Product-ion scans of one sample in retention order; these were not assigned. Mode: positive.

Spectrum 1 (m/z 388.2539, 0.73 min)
- (89.029 100)
- (101.040 26)
- (128.843 7)
- (133.055 49)
- (146.822 49)
- (203.109 13)
- (241.249 16)
- (244.862 7)
- (260.281 16)
- (327.122 7)
- (370.791 24)
- (371.305 81)

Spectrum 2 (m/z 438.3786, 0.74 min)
- (89.069 26)
- (104.993 7)
- (195.172 11)
- (232.813 4)
- (235.009 4)
- (239.137 100)
- (244.890 5)
- (258.797 5)
- (313.982 6)
- (403.369 5)

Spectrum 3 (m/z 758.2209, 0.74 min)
- (248.881 10)
- (264.957 12)
- (266.969 5)
- (270.085 3)
- (281.035 100)
- (281.847 7)
- (299.101 7)
- (327.006 5)
- (340.976 24)
- (341.654 4)
- (355.035 9)
- (415.012 19)
- (415.681 4)
- (429.158 63)
- (445.036 4)
- (498.756 7)
- (503.174 73)
- (621.798 5)
- (622.679 4)
- (632.948 5)
- (660.698 4)
- (673.269 5)
- (689.645 16)
- (690.412 5)
- (697.476 3)
- (700.677 3)
- (739.473 7)
- (741.616 6)

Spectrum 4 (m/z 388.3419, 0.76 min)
- (70.989 4)
- (89.008 13)
- (106.875 4)
- (111.041 26)
- (129.092 100)
- (133.053 13)
- (146.979 26)
- (161.094 8)
- (175.081 7)
- (177.163 7)
- (258.936 11)
- (259.321 16)
- (283.194 3)
- (291.798 5)
- (328.809 9)
- (338.774 2)

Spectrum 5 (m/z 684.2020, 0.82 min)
- (91.029 8)
- (132.984 5)
- (221.159 36)
- (224.892 15)
- (275.062 6)
- (294.816 10)
- (340.976 100)
- (341.749 14)
- (343.007 8)
- (345.073 16)
- (355.084 66)
- (358.920 7)
- (359.229 32)
- (386.750 6)
- (401.178 6)
- (429.065 75)
- (430.151 8)
- (532.033 14)
- (548.573 12)

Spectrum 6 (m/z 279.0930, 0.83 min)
- (91.049 11)
- (136.899 17)
- (149.068 52)
- (160.072 12)
- (164.910 46)
- (166.877 15)
- (172.089 17)
- (173.019 11)
- (179.043 16)
- (180.869 9)
- (195.077 63)
- (200.801 11)
- (219.191 33)
- (221.252 7)
- (223.058 100)
- (233.197 15)
- (251.045 27)

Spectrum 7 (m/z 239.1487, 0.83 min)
- (57.011 4)
- (72.986 5)
- (87.900 5)
- (89.035 100)
- (90.914 22)
- (102.911 4)
- (112.840 8)
- (120.998 8)
- (133.085 33)
- (140.182 12)
- (180.817 8)
- (182.930 5)
- (195.081 6)
- (198.216 5)
- (221.042 8)

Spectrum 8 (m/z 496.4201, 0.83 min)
- (195.200 3)
- (221.237 2)
- (238.832 2)
- (257.287 2)
- (283.155 55)
- (297.273 3)
- (305.066 3)
- (319.916 2)
- (359.812 2)
- (360.939 12)
- (375.260 10)
- (401.301 3)
- (419.375 2)
- (427.933 6)
- (428.657 10)
- (429.187 3)
- (429.686 5)
- (446.708 3)
- (449.689 2)
- (450.817 12)
- (452.678 3)
- (461.475 3)
- (478.768 10)
- (479.313 100)
- (479.879 7)
- (480.234 4)
- (482.258 2)
- (488.022 6)

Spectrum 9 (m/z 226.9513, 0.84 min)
- (84.960 15)
- (91.038 100)
- (98.993 2)
- (102.876 2)
- (120.982 3)
- (125.954 6)
- (138.948 2)
- (144.060 3)
- (145.029 4)
- (158.879 16)
- (163.053 3)
- (169.153 1)
- (173.226 3)
- (180.933 1)
- (208.982 2)
- (209.943 2)

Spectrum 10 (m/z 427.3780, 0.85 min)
- (80.918 13)
- (85.016 23)
- (111.030 41)
- (128.947 100)
- (147.018 18)
- (199.912 12)
- (267.080 12)
- (269.334 44)
- (290.834 29)
- (312.889 26)
- (338.860 16)
- (410.185 30)

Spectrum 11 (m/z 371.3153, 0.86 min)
- (71.039 5)
- (72.959 2)
- (82.917 2)
- (90.915 1)
- (101.105 23)
- (111.110 31)
- (111.976 2)
- (125.008 2)
- (129.012 100)
- (147.057 24)
- (241.182 1)
- (259.050 1)
- (284.691 2)
- (285.169 5)
- (324.973 2)
- (354.343 3)
- (354.991 4)

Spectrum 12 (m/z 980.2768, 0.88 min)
- (147.009 39)
- (147.095 79)
- (147.101 44)
- (147.109 99)
- (147.115 100)
- (211.070 45)
- (221.767 44)
- (311.951 44)
- (329.214 47)
- (331.870 46)
- (347.977 51)
- (366.883 48)
- (429.091 73)
- (540.540 45)
- (558.894 51)
- (668.967 45)
- (705.619 55)

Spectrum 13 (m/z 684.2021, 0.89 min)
- (165.190 8)
- (166.896 9)
- (221.110 20)
- (238.971 7)
- (252.921 7)
- (285.262 6)
- (340.923 13)
- (341.368 9)
- (355.076 37)
- (355.409 3)
- (358.272 8)
- (358.815 26)
- (373.065 10)
- (411.979 7)
- (428.104 7)
- (429.080 100)
- (488.969 11)
- (549.263 11)
- (570.786 8)
- (651.138 15)

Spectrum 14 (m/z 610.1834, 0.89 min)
- (106.096 11)
- (221.277 8)
- (223.220 10)
- (257.191 7)
- (281.156 8)
- (284.994 9)
- (298.303 15)
- (298.925 23)
- (337.744 8)
- (355.173 100)
- (414.984 11)
- (577.203 12)

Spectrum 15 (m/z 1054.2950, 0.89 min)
- (104.872 15)
- (104.966 14)
- (108.892 16)
- (147.099 28)
- (147.108 35)
- (147.113 53)
- (299.061 43)
- (309.329 28)
- (355.070 100)
- (785.539 29)

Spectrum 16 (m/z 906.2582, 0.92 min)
- (149.091 12)
- (221.134 36)
- (222.929 9)
- (224.928 16)
- (239.209 12)
- (269.026 13)
- (295.028 28)
- (298.856 18)
- (340.940 40)
- (354.900 10)
- (355.375 24)
- (358.976 47)
- (371.153 5)
- (400.957 9)
- (414.995 19)
- (416.870 6)
- (429.003 100)
- (488.965 32)
- (634.773 8)
- (854.946 11)

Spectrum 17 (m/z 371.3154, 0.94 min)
- (71.039 9)
- (101.073 13)
- (111.023 32)
- (129.104 100)
- (147.075 22)
- (220.216 2)
- (240.773 4)
- (241.155 3)
- (259.240 4)
- (266.833 4)
- (284.823 2)
- (355.088 3)

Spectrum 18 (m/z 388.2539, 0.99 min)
- (89.083 50)
- (101.063 26)
- (129.109 100)
- (130.141 5)
- (147.084 65)
- (235.999 7)
- (241.087 10)
- (259.315 14)
- (299.113 11)
- (327.279 10)
- (371.159 41)

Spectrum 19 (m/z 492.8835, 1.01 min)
- (72.059 4)
- (91.007 12)
- (165.103 3)
- (220.832 18)
- (221.990 4)
- (254.815 4)
- (268.143 4)
- (288.984 100)
- (379.164 3)
- (384.389 11)
- (406.772 6)
- (424.876 7)
- (430.178 6)
- (446.820 7)

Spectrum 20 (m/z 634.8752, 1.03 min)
- (89.101 10)
- (159.005 7)
- (174.831 4)
- (175.157 13)
- (226.895 100)
- (253.238 17)
- (291.145 22)
- (292.172 10)
- (294.849 37)
- (362.034 14)
- (363.041 57)
- (384.933 12)
- (430.775 32)
- (451.374 9)
- (617.455 8)

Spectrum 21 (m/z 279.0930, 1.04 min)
- (58.942 9)
- (81.008 4)
- (87.050 8)
- (90.957 12)
- (136.850 6)
- (141.157 5)
- (145.043 6)
- (148.975 76)
- (164.850 22)
- (167.075 15)
- (172.035 17)
- (178.138 7)
- (195.068 29)
- (200.942 25)
- (207.151 6)
- (219.081 20)
- (223.089 100)
- (233.111 43)
- (251.099 36)

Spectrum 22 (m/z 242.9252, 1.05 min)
- (56.995 24)
- (100.000 15)
- (102.097 50)
- (106.987 100)
- (120.906 15)
- (137.017 46)
- (139.048 24)
- (141.047 25)
- (151.014 18)
- (155.172 16)
- (156.011 17)
- (156.870 22)
- (159.886 33)
- (163.175 16)
- (175.024 72)
- (177.922 29)
- (179.165 21)
- (200.762 33)
- (201.931 19)
- (224.897 16)

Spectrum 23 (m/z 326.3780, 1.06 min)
- (71.039 16)
- (85.082 8)
- (89.014 12)
- (98.976 16)
- (121.148 10)
- (133.018 9)
- (174.885 10)
- (183.100 100)
- (188.137 15)
- (225.802 18)
- (233.073 8)
- (234.115 15)
- (247.092 13)
- (252.064 11)
- (284.802 36)
- (309.256 44)

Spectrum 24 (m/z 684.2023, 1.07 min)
- (104.866 11)
- (148.883 10)
- (216.873 11)
- (221.082 36)
- (224.900 8)
- (237.015 9)
- (239.017 21)
- (243.770 7)
- (285.288 11)
- (295.064 9)
- (299.148 16)
- (306.337 11)
- (341.176 29)
- (342.948 12)
- (355.054 41)
- (358.941 41)
- (411.796 10)
- (415.120 8)
- (428.951 100)
- (429.300 20)
- (531.299 21)
- (592.260 8)
- (616.752 8)
- (637.611 11)

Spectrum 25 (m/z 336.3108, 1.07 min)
- (85.067 21)
- (97.001 7)
- (109.015 5)
- (151.002 100)
- (164.965 14)
- (221.133 7)
- (266.766 5)
- (268.929 4)
- (278.869 7)
- (280.080 8)

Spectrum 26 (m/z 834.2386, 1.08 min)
- (149.076 14)
- (221.084 42)
- (223.126 11)
- (281.027 36)
- (299.251 16)
- (300.071 9)
- (300.951 14)
- (322.702 11)
- (341.132 10)
- (355.078 100)
- (356.806 8)
- (357.217 30)
- (359.031 19)
- (359.886 12)
- (371.061 10)
- (401.949 18)
- (415.280 12)
- (416.070 14)
- (431.280 9)
- (445.310 12)
- (459.185 10)
- (505.107 17)
- (505.978 8)
- (561.783 13)
- (578.165 17)
- (606.077 9)
- (674.774 15)
- (817.479 15)

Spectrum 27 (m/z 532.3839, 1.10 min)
- (87.054 6)
- (89.081 10)
- (165.167 35)
- (220.953 15)
- (265.063 15)
- (270.019 13)
- (270.936 22)
- (277.224 37)
- (320.089 8)
- (396.875 17)
- (403.014 10)
- (403.352 11)
- (459.094 14)
- (490.705 10)
- (514.738 26)
- (515.337 100)

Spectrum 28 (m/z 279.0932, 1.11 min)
- (58.965 5)
- (83.003 8)
- (90.874 4)
- (93.011 5)
- (142.850 5)
- (148.964 32)
- (165.097 11)
- (166.946 19)
- (179.084 19)
- (194.961 11)
- (201.061 55)
- (204.082 5)
- (217.053 6)
- (219.016 20)
- (223.057 100)
- (232.931 20)
- (251.003 64)

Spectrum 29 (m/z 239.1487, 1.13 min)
- (58.007 6)
- (80.975 3)
- (89.095 100)
- (90.859 4)
- (93.102 8)
- (99.036 8)
- (107.051 3)
- (108.893 6)
- (119.052 11)
- (132.962 21)
- (147.033 4)
- (148.081 6)
- (162.945 7)
- (177.082 7)
- (180.063 6)
- (187.069 4)
- (191.088 5)
- (203.061 6)

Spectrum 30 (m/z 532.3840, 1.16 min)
- (86.983 17)
- (89.044 25)
- (133.006 22)
- (149.109 5)
- (177.042 7)
- (211.143 10)
- (233.189 9)
- (260.064 10)
- (328.940 20)
- (358.815 7)
- (359.378 14)
- (379.214 8)
- (398.367 6)
- (403.284 16)
- (406.678 6)
- (464.875 7)
- (471.107 11)
- (514.113 7)
- (515.246 100)
- (515.677 4)

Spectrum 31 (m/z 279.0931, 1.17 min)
- (80.934 23)
- (87.003 7)
- (95.080 8)
- (148.909 35)
- (165.066 9)
- (171.862 7)
- (172.917 11)
- (190.903 10)
- (193.170 6)
- (195.056 14)
- (200.928 31)
- (219.182 62)
- (219.788 15)
- (223.050 89)
- (251.114 100)

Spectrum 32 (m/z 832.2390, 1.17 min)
- (105.008 9)
- (121.026 6)
- (133.076 5)
- (148.811 9)
- (166.847 8)
- (221.151 5)
- (224.929 11)
- (238.785 6)
- (269.088 7)
- (281.093 15)
- (285.146 6)
- (299.040 15)
- (341.195 10)
- (355.067 100)
- (358.277 9)
- (365.662 7)
- (369.259 8)
- (376.735 10)
- (429.035 6)
- (432.773 7)
- (441.264 10)
- (470.856 9)
- (480.845 10)
- (503.278 10)
- (510.809 15)
- (554.793 9)
- (628.616 13)

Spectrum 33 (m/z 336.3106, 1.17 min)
- (88.915 9)
- (90.995 6)
- (113.073 10)
- (128.936 11)
- (151.120 100)
- (166.932 9)
- (207.093 11)
- (226.904 8)
- (319.321 17)

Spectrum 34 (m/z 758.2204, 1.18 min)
- (221.036 10)
- (247.150 4)
- (248.879 15)
- (265.108 17)
- (281.051 94)
- (282.850 4)
- (299.106 7)
- (340.685 5)
- (341.004 26)
- (341.353 8)
- (355.070 27)
- (414.961 27)
- (429.103 51)
- (430.080 4)
- (503.086 100)
- (537.876 4)
- (616.836 5)
- (620.900 5)
- (621.553 5)
- (622.047 5)
- (622.497 6)
- (689.692 24)
- (690.809 22)
- (712.541 11)
- (714.290 4)
- (726.807 6)
- (741.498 8)
- (742.289 4)

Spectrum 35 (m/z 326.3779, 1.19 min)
- (133.138 4)
- (175.076 5)
- (183.053 100)
- (190.931 8)
- (197.154 10)
- (207.111 6)
- (215.258 9)
- (219.199 6)
- (242.245 4)
- (250.947 14)
- (257.851 5)
- (258.779 9)
- (259.263 6)
- (266.764 10)
- (267.110 8)
- (273.180 4)
- (280.103 12)
- (280.829 7)
- (281.228 17)
- (284.301 10)
- (284.905 8)
- (291.062 6)
- (293.893 4)
- (307.378 7)
- (308.185 19)
- (308.929 18)
- (309.299 53)
- (324.872 9)

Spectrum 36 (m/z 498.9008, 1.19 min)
- (91.032 28)
- (159.169 5)
- (200.914 5)
- (202.939 3)
- (226.936 100)
- (283.272 3)
- (294.854 4)
- (295.198 7)
- (316.962 4)
- (362.842 5)
- (453.481 4)

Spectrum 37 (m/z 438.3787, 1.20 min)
- (70.960 5)
- (89.043 6)
- (90.947 4)
- (107.142 4)
- (133.053 23)
- (163.186 7)
- (220.925 5)
- (227.009 5)
- (232.876 4)
- (235.032 7)
- (239.166 100)
- (282.895 6)
- (323.026 4)
- (421.129 11)
- (421.457 9)

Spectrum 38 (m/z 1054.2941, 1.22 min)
- (124.134 28)
- (147.102 58)
- (147.111 72)
- (147.120 28)
- (283.787 32)
- (355.069 100)
- (417.933 38)
- (419.361 36)
- (454.692 40)
- (607.482 37)
- (676.775 40)
- (772.893 38)

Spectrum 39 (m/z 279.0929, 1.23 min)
- (57.015 15)
- (105.018 12)
- (129.010 13)
- (132.909 5)
- (138.888 7)
- (148.877 19)
- (164.810 26)
- (165.170 13)
- (167.089 27)
- (171.820 12)
- (177.898 13)
- (179.112 10)
- (191.030 19)
- (195.085 18)
- (205.249 13)
- (219.036 42)
- (223.044 100)
- (232.934 8)
- (236.880 11)
- (251.130 67)
- (260.938 38)

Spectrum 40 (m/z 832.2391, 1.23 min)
- (190.930 9)
- (220.939 34)
- (289.010 18)
- (290.012 11)
- (299.102 17)
- (355.018 100)
- (355.391 2)
- (358.775 9)
- (400.927 4)
- (424.662 10)
- (476.804 9)
- (491.140 9)
- (492.944 6)
- (507.866 6)
- (559.905 6)
- (561.474 11)
- (621.516 7)

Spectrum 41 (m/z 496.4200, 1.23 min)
- (89.058 60)
- (169.078 5)
- (176.974 13)
- (220.752 8)
- (226.991 7)
- (251.171 10)
- (265.086 8)
- (271.295 17)
- (283.149 100)
- (299.760 4)
- (301.007 11)
- (314.701 27)
- (361.051 8)
- (375.290 8)
- (383.066 6)
- (390.671 6)
- (479.244 32)

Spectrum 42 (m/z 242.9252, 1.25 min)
- (96.867 9)
- (106.938 100)
- (142.000 44)
- (159.870 18)
- (164.868 11)
- (178.027 12)
- (189.181 19)
- (189.944 27)
- (193.143 10)
- (198.074 21)
- (201.060 21)
- (215.094 20)
- (225.074 13)

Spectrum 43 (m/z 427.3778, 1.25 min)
- (71.037 100)
- (107.076 27)
- (111.015 57)
- (129.148 44)
- (159.006 31)
- (172.047 34)
- (195.013 22)
- (222.135 30)
- (223.269 42)
- (228.933 55)
- (235.160 43)
- (244.892 30)
- (255.057 68)
- (287.186 46)
- (324.396 26)
- (358.909 35)
- (381.901 54)
- (386.749 29)

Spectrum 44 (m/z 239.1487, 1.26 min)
- (58.997 17)
- (81.000 4)
- (89.019 100)
- (91.002 5)
- (107.000 5)
- (133.092 74)
- (162.901 13)
- (178.912 5)
- (220.938 10)
- (222.104 6)

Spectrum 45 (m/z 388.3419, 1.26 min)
- (71.012 7)
- (111.087 31)
- (129.095 100)
- (132.940 25)
- (147.038 63)
- (177.074 10)
- (240.989 26)
- (252.771 8)
- (259.072 8)
- (296.792 6)
- (327.296 7)
- (371.259 41)

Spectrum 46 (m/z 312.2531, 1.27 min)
- (80.973 2)
- (85.991 4)
- (88.993 6)
- (90.944 11)
- (107.844 9)
- (120.940 15)
- (177.117 6)
- (183.123 100)
- (192.979 13)
- (238.836 4)
- (295.282 6)

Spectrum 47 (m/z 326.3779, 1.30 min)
- (151.938 4)
- (175.050 11)
- (180.145 4)
- (182.999 100)
- (186.186 74)
- (191.197 11)
- (197.107 5)
- (214.915 3)
- (216.042 6)
- (219.030 5)
- (223.167 5)
- (234.100 7)
- (242.965 8)
- (251.031 7)
- (258.759 10)
- (266.242 15)
- (267.224 4)
- (269.898 4)
- (280.092 13)
- (281.173 11)
- (284.098 4)
- (284.764 5)
- (298.208 7)
- (308.282 9)
- (308.727 4)
- (309.143 73)
- (318.324 5)
- (321.233 8)

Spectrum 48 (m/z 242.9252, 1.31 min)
- (106.913 100)
- (133.015 8)
- (137.040 15)
- (142.869 13)
- (154.931 9)
- (160.903 10)
- (168.064 12)
- (175.154 29)
- (177.801 13)
- (199.920 15)
- (200.926 13)
- (215.097 8)
- (226.198 14)

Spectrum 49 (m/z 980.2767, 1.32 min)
- (99.037 22)
- (147.097 52)
- (147.105 61)
- (147.111 100)
- (147.117 47)
- (299.062 69)
- (314.758 28)
- (355.070 39)
- (359.720 30)
- (369.965 35)
- (421.837 37)
- (429.086 60)
- (642.261 34)
- (692.178 34)
- (773.122 32)

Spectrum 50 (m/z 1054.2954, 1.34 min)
- (147.101 36)
- (147.108 100)
- (147.114 83)
- (173.925 31)
- (203.758 36)
- (208.787 34)
- (355.069 69)
- (401.410 46)
- (504.111 41)
- (566.547 48)
- (758.520 48)
- (922.388 41)
- (1046.208 47)

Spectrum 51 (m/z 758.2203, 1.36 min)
- (149.053 19)
- (184.160 5)
- (208.948 9)
- (217.049 13)
- (225.071 24)
- (227.010 5)
- (239.066 7)
- (280.811 32)
- (298.975 100)
- (304.718 6)
- (340.978 17)
- (345.060 16)
- (354.879 35)
- (359.105 19)
- (400.865 7)
- (413.029 6)
- (414.992 29)
- (429.345 37)
- (477.928 8)
- (502.275 9)
- (503.056 33)
- (622.638 27)

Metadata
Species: Komagataella phaffii
MS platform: Orbitrap ID-X
Method: reverse phase, positive mode, MSn (MS3) on Orbitrap ID-X
Material: yeast cells
Study: Komagataella phaffii lipids RP IDX
Tags: yeast, RP, lipids
Repository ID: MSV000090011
